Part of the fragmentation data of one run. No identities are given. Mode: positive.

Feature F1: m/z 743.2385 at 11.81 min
m/z	INTENSITY
734.3711	15
727.1865	33
726.5054	22
725.3660	72
724.4881	30
715.7921	18
713.4674	41
707.4036	50
699.6456	21
698.6404	17
687.3591	38
685.3824	71
684.6428	41
683.3742	87
682.6186	30
680.2729	21
661.5691	43
658.8843	38
658.0602	100
645.4597	24
640.3579	20
625.9244	19
623.8065	52
622.4779	21
581.5995	21
565.3929	39
521.3281	25
311.1859	22

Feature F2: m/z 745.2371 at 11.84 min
m/z	INTENSITY
729.5137	16
728.5086	31
727.3573	100
726.2898	38
709.2421	36
700.7843	28
689.4279	30
687.2552	68
686.4000	30
685.4846	42
684.6276	25
663.4173	25
662.4788	15
660.5347	64
659.6915	71
625.4766	60
623.5729	16
620.6541	24
615.3082	29
580.9750	16
551.4559	20
465.0923	16
463.1292	21
449.0433	37
374.8481	17
368.9967	18
343.2153	16
184.1604	18

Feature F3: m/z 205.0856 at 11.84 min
m/z	INTENSITY
205.0866	85
194.9944	27
164.9198	100
161.1936	26
150.9508	22
147.0807	29
136.0588	23

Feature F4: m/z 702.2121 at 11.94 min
m/z	INTENSITY
694.2729	4
644.2948	11
619.3959	10
582.2206	4
561.4980	4
456.0872	4
429.0878	11
389.3462	5
359.0280	16
355.0697	100
341.0175	43
339.2856	4
325.6856	4
305.7242	3
299.0625	12
285.0079	14
281.0506	37
266.9981	16
225.0443	8
223.0639	22
207.0311	6
202.8835	3
191.0304	4
149.0457	10

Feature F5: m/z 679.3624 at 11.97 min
m/z	INTENSITY
663.4552	5
662.4576	35
661.5067	17
643.6024	5
636.8299	3
622.4012	12
621.3121	100
620.3855	12
618.9283	4
595.1679	3
594.1536	4
262.2904	4

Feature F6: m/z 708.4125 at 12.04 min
m/z	INTENSITY
691.5693	14
686.8438	3
663.7891	4
650.2801	4
649.6230	3
648.9399	8
623.4893	12
622.4482	100
621.3715	85
556.7517	6
507.4373	3
448.2645	4
340.7922	4
307.3705	4

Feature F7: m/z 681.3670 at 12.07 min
m/z	INTENSITY
672.8275	13
663.5850	6
643.6762	6
639.3472	19
625.3398	19
623.2239	6
622.3779	100
621.4167	31
541.3029	5
503.5155	4
500.4176	19
488.5431	3
264.2481	4
262.2694	4

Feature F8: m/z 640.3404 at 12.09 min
m/z	INTENSITY
623.5563	100
622.6299	8
621.8242	5
584.1017	24
528.3040	5
434.1682	12
433.2478	19
388.2305	9
341.3573	5

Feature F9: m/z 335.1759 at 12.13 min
m/z	INTENSITY
335.1772	17
305.1798	3
281.1363	6
279.0945	100
277.0945	9
271.1907	48
243.1607	43
223.0306	21
215.2037	7
213.1216	8
204.9884	4

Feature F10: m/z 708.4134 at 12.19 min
m/z	INTENSITY
696.7182	12
691.4950	9
689.4667	6
683.2033	7
671.9526	10
663.5453	13
662.2196	4
661.1744	11
658.4580	4
650.6357	7
649.4150	7
648.0995	7
647.1036	6
641.1841	11
626.3076	17
623.4495	25
622.3270	100
621.2632	59
611.0132	5
610.3543	7
590.8652	6
563.9149	4
485.2188	5
435.3558	14
409.0415	6
386.0915	7
327.3555	4
184.0066	6

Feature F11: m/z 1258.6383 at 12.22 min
m/z	INTENSITY
1240.7061	37
1238.5798	15
1237.0492	10
1232.0613	24
1228.4911	9
1223.2744	16
1215.3856	30
1214.4148	44
1201.2168	9
1200.5510	70
1198.5389	17
1192.7795	11
1190.9918	16
1188.3790	11
1176.6683	41
1173.7681	100
1157.1156	13
1155.6230	10
1143.1117	15
1115.2999	10
1095.7760	23
1088.9469	15
1081.9442	15
1080.6827	9
1056.7927	9
953.5076	20
655.6068	11
505.3326	14

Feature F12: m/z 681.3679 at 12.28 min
m/z	INTENSITY
622.3111	4
619.7056	3
509.1644	3
480.5407	4
459.6600	3
452.8223	3
283.7610	3
280.2640	14
263.2563	13
262.2528	100
250.2525	13
134.0856	3
128.9538	4
116.1383	3
115.1371	4

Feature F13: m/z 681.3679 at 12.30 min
m/z	INTENSITY
672.9988	31
664.4837	22
663.3217	37
637.7599	5
637.0386	11
623.8798	9
623.2017	27
622.4068	25
621.2476	36
609.2253	5
607.3539	6
598.9160	11
596.3884	20
595.5020	9
583.2509	6
561.6191	8
551.1575	6
535.4786	4
519.5477	11
518.3936	35
505.6754	5
501.4192	43
500.3907	86
414.1162	6
383.1009	8
263.2470	19
262.2002	100
229.7574	5

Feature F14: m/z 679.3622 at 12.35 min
m/z	INTENSITY
662.4849	100
661.4102	54
643.4169	4
637.4332	9
634.5713	7
623.5439	5
621.4819	37
620.6890	7
619.5573	18
618.7294	4
615.3174	4
601.2548	3
596.9053	5
594.6746	5
593.7917	12
561.3082	4
559.5731	3
539.3967	5
473.4578	5
451.8149	5
381.3304	3
236.1326	3

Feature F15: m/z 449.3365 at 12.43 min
m/z	INTENSITY
440.7923	7
438.3350	6
433.2817	12
432.3072	7
431.4570	100
430.8522	13
417.4030	6
413.3252	24
406.9174	6
405.0815	6
391.9967	19
391.0019	25
389.1721	32
366.7891	36
364.9587	20
364.0568	22
349.0344	10
331.0458	6
319.2552	8
313.3913	7
309.2543	10
308.3469	20
299.7379	6
290.2254	15
289.2673	9
269.2173	6
243.0809	15
141.1264	15

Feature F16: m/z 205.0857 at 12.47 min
m/z	INTENSITY
205.0872	100
187.0299	62
182.9851	25
164.9206	69

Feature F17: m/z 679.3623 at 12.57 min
m/z	INTENSITY
662.4969	100
661.4245	82
643.5921	9
635.4937	5
624.9564	3
623.4579	5
621.6071	17
620.7196	14
619.4101	27
611.3599	5
596.8018	6
594.8242	9
593.9499	10
563.0638	3
561.3471	5
535.1503	3
511.4575	3
423.3641	3
421.4196	16
309.3486	3
295.3193	5
237.1852	3

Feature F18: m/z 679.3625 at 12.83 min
m/z	INTENSITY
662.4473	100
661.3439	97
659.7169	4
643.5533	4
621.4209	23
620.5024	6
619.2791	29
596.5948	5
594.9380	7
594.0763	16
573.3383	4

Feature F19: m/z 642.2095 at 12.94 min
m/z	INTENSITY
429.0897	4
400.9753	4
371.0989	5
359.0298	6
355.0700	100
341.0177	21
299.0609	13
285.0091	18
281.0507	27
266.9986	16
237.0792	47
225.0437	4
223.0642	13
221.0838	5
149.0454	4

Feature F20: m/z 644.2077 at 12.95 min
m/z	INTENSITY
609.1806	18
595.0587	100
579.1005	4
447.1392	17
446.1900	5
445.1372	6
373.0805	25
372.1859	9
371.0906	19
357.0453	18
356.1688	8
355.0291	11
225.0608	5
223.0628	7

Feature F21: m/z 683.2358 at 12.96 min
m/z	INTENSITY
674.4652	27
665.5636	65
664.8027	36
652.5633	13
647.1617	38
645.4772	18
639.6572	21
638.9631	13
627.0503	10
625.6326	100
624.9832	89
623.6784	42
622.8401	40
611.3896	28
601.6251	15
600.9219	34
598.8182	20
597.9733	81
595.9319	26
595.0611	69
582.0168	18
567.1594	11
564.9313	12
558.6787	21
465.3554	13
460.8357	16
400.8907	11
351.3497	13

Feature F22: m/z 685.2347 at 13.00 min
m/z	INTENSITY
668.6196	72
667.5928	100
666.4251	14
661.7184	7
652.6997	14
641.9200	11
641.1049	16
627.4500	49
626.6316	21
625.4935	25
624.7837	24
608.7550	6
600.1201	23
599.2081	7
597.7255	8
596.9694	22
591.5859	7
569.4088	8
557.3860	7
538.7430	7
457.3485	8
430.0128	13
429.1994	8
407.0053	7
397.4206	14
385.4435	9
295.1351	8
160.9413	9

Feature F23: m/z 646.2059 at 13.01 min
m/z	INTENSITY
629.3647	8
611.2465	15
597.0046	100
595.3423	5
581.1880	6
449.1026	13
448.1420	9
447.0571	9
375.0849	10
374.0500	11
373.0383	22
372.1812	5
371.0399	4
359.1531	9
358.1129	9
357.1254	13
356.1208	4
225.1368	4
224.1326	3

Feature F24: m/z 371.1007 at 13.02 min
m/z	INTENSITY
355.0696	99
339.0380	4
299.0616	6
285.0093	100
281.0507	13
268.9782	4
266.9987	100
149.0446	7

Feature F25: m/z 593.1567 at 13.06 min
m/z	INTENSITY
585.0368	12
577.1166	10
575.3545	9
535.3771	3
533.1960	3
371.0435	19
355.6767	3
355.0181	100

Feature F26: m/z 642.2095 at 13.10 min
m/z	INTENSITY
529.1752	4
420.5099	4
371.1014	6
359.0281	6
355.0694	100
341.3907	4
341.0182	17
327.8228	4
320.7901	4
299.0611	11
285.0085	15
281.0506	24
266.9980	12
266.7848	4
264.9648	4
237.0792	40
223.0633	14
209.9957	3
152.1439	4
98.9717	4

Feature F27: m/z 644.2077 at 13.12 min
m/z	INTENSITY
627.6364	4
609.1653	16
595.0238	100
579.1013	5
447.1086	15
446.3831	4
445.1859	6
373.0665	19
372.0571	7
371.1678	14
357.0630	17
356.0910	7
355.1317	9
225.1027	3
223.1360	7

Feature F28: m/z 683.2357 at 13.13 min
m/z	INTENSITY
674.2697	5
671.3876	7
670.2906	14
666.5792	5
665.6603	11
664.8782	15
656.6645	4
647.1534	10
645.3472	6
639.5386	20
638.4144	8
625.4065	100
624.6418	21
623.1256	20
621.0062	5
601.0676	12
598.8239	8
597.8530	15
595.9453	7
594.8915	25
566.9637	4
539.2668	4
529.2061	4
461.0090	5
422.9044	6
400.1852	4
383.3138	5
378.2497	5

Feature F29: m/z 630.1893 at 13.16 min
m/z	INTENSITY
612.6008	5
571.3638	6
570.3602	35
490.8574	4
447.3983	4
446.3960	4
390.4373	5
371.0976	4
355.0695	100
341.0162	9
299.0600	12
285.0081	18
281.0508	35
266.9978	14
230.8384	4
225.0416	11
223.0636	45
207.0326	9
169.0575	4
159.0821	4
157.1561	5
104.1064	11
95.0122	4

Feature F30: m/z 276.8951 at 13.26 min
m/z	INTENSITY
259.2745	19
250.0326	3
235.1797	100
234.1043	8
219.2146	29
218.1784	49
205.1145	4
203.0912	5
171.2229	9
135.1233	4
113.1155	4
81.0910	4

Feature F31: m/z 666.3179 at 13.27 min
m/z	INTENSITY
649.1371	100
648.0468	13
647.0448	4
621.2693	17
607.2693	7
606.2612	5
588.9698	3
546.9664	40
545.7727	5
504.9074	35
487.1217	10
486.5034	4
463.1230	10
462.5051	4
445.0176	18
421.0485	5
403.0540	5

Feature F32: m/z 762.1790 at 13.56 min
m/z	INTENSITY
534.9692	100
460.9511	32
418.9938	5
415.0366	6
400.9845	28
355.0694	5
344.9759	3
341.0181	4
326.9671	4
299.0621	4
285.0102	4
281.0510	11
266.9973	3
239.0946	7
225.0427	5
221.0842	38
207.0324	4
184.0732	7
149.0447	52
147.0655	27

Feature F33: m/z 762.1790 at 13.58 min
m/z	INTENSITY
727.1098	100
726.4093	15
711.0535	43

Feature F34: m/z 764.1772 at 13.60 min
m/z	INTENSITY
678.8805	37
665.0782	35
536.9686	100
535.9728	54
457.2423	46
400.1826	30
380.1431	28
367.8265	33
362.1527	33
353.3365	30
337.2728	51
253.0711	30
252.2883	30
251.0463	40
241.1952	43
225.1003	29
224.8677	31
184.0735	89
162.0413	27
148.1039	30
147.0643	65
120.9664	53
108.9100	26

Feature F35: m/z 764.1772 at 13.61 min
m/z	INTENSITY
746.4324	3
729.0628	100
727.8370	7
713.1025	37
712.1330	3
457.2635	3
428.1903	3

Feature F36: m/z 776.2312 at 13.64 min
m/z	INTENSITY
741.1271	100
740.0029	11
519.1500	11
503.0972	49
445.1204	25
429.0647	26
389.0591	6
371.0784	32
355.0514	19
340.9693	5
299.0652	4
297.0427	9
281.0092	18
266.9872	3

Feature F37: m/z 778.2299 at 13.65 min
m/z	INTENSITY
743.0494	100
741.6702	5
727.0845	4
521.1586	6
520.1456	3
505.1268	25
504.1091	9
503.1013	11
447.0589	11
446.1288	6
445.1248	10
431.0607	10
430.2032	5
429.0133	6
373.0893	11
372.0562	7
371.0178	13
357.0977	5
356.0033	4
355.1096	6
299.0858	5
297.1168	3
283.0388	5
281.0193	10

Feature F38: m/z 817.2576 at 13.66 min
m/z	INTENSITY
800.7599	24
799.5970	72
798.5291	34
791.2527	7
781.5804	10
780.6124	6
773.5574	6
759.3660	8
758.5352	16
757.4892	23
756.7230	13
754.8605	5
743.6036	6
736.0055	5
735.2213	9
732.6955	7
732.0896	21
697.5860	44
696.5746	100
695.6556	24
638.5779	5
598.4535	5
507.2898	7
497.4735	17
496.4129	53
483.3097	6
478.3244	11
184.0653	22

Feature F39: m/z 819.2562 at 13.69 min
m/z	INTENSITY
810.0453	8
801.7687	29
800.4333	14
761.3746	8
760.6096	22
759.4460	100
738.7374	6
736.7741	7
734.3635	21
730.2374	6
701.6049	19
698.6771	17
697.6131	14
695.3987	13
650.5841	7
636.6764	9
635.6693	7
611.6548	13
566.9700	14
542.8502	7
508.0002	13
497.3477	26
478.3149	10
449.2048	12
375.0004	38
300.9930	6
223.2161	8
222.0660	12

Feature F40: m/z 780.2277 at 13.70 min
m/z	INTENSITY
745.1122	100
743.7443	6
695.5664	64
523.1617	5
521.2235	5
507.0935	15
506.0983	13
505.1154	14
504.4082	4
503.2320	3
449.2188	7
448.2825	5
447.1204	8
446.2349	4
433.2134	4
432.0912	4
431.1067	11
375.1393	6
374.2545	3
373.1956	10
372.1217	5
371.1021	5
357.1343	7
299.1207	4
298.0778	3
282.9969	5
282.1461	7
281.1127	3

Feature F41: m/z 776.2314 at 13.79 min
m/z	INTENSITY
741.0791	100
739.6599	8
724.9929	4
519.1996	13
503.0504	58
445.0883	25
429.0720	29
389.0941	6
371.0985	32
355.0488	14
341.0376	4
298.9677	3
297.0825	7
281.0548	15

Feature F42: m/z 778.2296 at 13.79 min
m/z	INTENSITY
743.1094	100
741.9302	6
741.1744	5
726.5291	3
696.5441	5
521.1940	5
519.2649	5
505.1346	29
504.2042	15
503.1633	14
447.1375	14
446.4081	5
445.1493	6
431.1360	13
430.1631	12
429.1968	6
391.1622	6
373.1582	10
372.2671	8
371.0297	11
357.1539	6
356.2936	6
355.1437	9
299.0425	4
297.0430	5
283.1247	5
282.1632	5
281.0183	12

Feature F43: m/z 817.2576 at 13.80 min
m/z	INTENSITY
800.6367	15
799.8351	22
799.2208	35
781.5244	4
772.4704	7
759.4027	4
758.4479	9
757.5160	15
756.5962	15
753.6099	6
732.4347	18
731.6515	8
701.2426	4
697.6467	52
696.6393	100
695.5921	16
683.5353	4
612.9738	4
593.1115	4
578.6331	5
572.4841	6
496.3589	56
480.0458	6
479.3147	8
426.6828	5
417.2103	4
345.0285	4
283.0340	7

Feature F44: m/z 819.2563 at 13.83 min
m/z	INTENSITY
816.2014	14
801.7172	100
800.6170	65
781.4315	27
775.5967	29
762.0844	14
760.7358	63
759.4934	96
758.6972	52
742.4190	13
739.9695	13
737.5447	30
736.4381	16
735.4203	16
733.9772	56
732.7316	38
729.5299	16
721.5397	19
720.6766	22
718.5823	13
717.4788	31
695.5190	54
620.9069	32
619.5349	14
563.5125	20
474.4679	26
380.3475	40
222.0564	66

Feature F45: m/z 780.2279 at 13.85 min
m/z	INTENSITY
745.1995	32
744.2127	7
721.6619	5
720.2654	5
695.5474	100
523.0626	3
507.1753	6
506.1180	3
504.9814	11
431.2682	4
373.1765	4
184.1185	7

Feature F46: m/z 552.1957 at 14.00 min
m/z	INTENSITY
535.3781	6
534.5076	4
445.0722	40
371.0767	100
355.1471	5
239.0699	4
221.0669	7

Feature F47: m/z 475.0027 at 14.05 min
m/z	INTENSITY
466.5322	11
460.0099	18
458.9605	100
458.3354	8
457.2751	54
456.5188	17
439.3446	6
430.9800	8
419.2492	12
418.2862	25
417.4920	6
416.7617	21
415.0283	31
404.7284	5
401.1651	5
400.3900	4
392.9401	6
389.3016	7
363.2178	9
340.2835	10
332.0488	5
331.3650	5
323.3842	4
311.3314	4
307.2358	7
282.2206	14
231.2569	4
229.1438	5

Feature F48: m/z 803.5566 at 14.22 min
m/z	INTENSITY
786.4462	61
785.3788	11
730.5807	9
729.6746	9
221.1398	18
220.1856	70
219.1663	100
204.1745	4
203.0763	6

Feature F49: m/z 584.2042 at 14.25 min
m/z	INTENSITY
313.0945	6
311.0971	5
239.0757	52
238.0797	33
237.0791	100

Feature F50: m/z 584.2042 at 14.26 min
m/z	INTENSITY
535.1495	100
534.3074	38
533.3229	4
373.0826	5
239.0641	13
238.0818	11
237.0925	23

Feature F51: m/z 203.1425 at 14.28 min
m/z	INTENSITY
194.7793	3
193.7833	7
193.0403	25
188.1655	16
186.1088	12
185.2087	51
175.2111	49
161.9000	4
161.1483	100
150.1850	4
143.0722	20
142.0433	4
137.0358	5
133.1517	23
123.1113	7
121.1434	7
119.0347	16

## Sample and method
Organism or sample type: Homo sapiens
Sample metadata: extract: modified Folch chloroform/methanol; method: LC-MS positive mode, Orbitrap Velos, CSH column; material: plasma
Dataset: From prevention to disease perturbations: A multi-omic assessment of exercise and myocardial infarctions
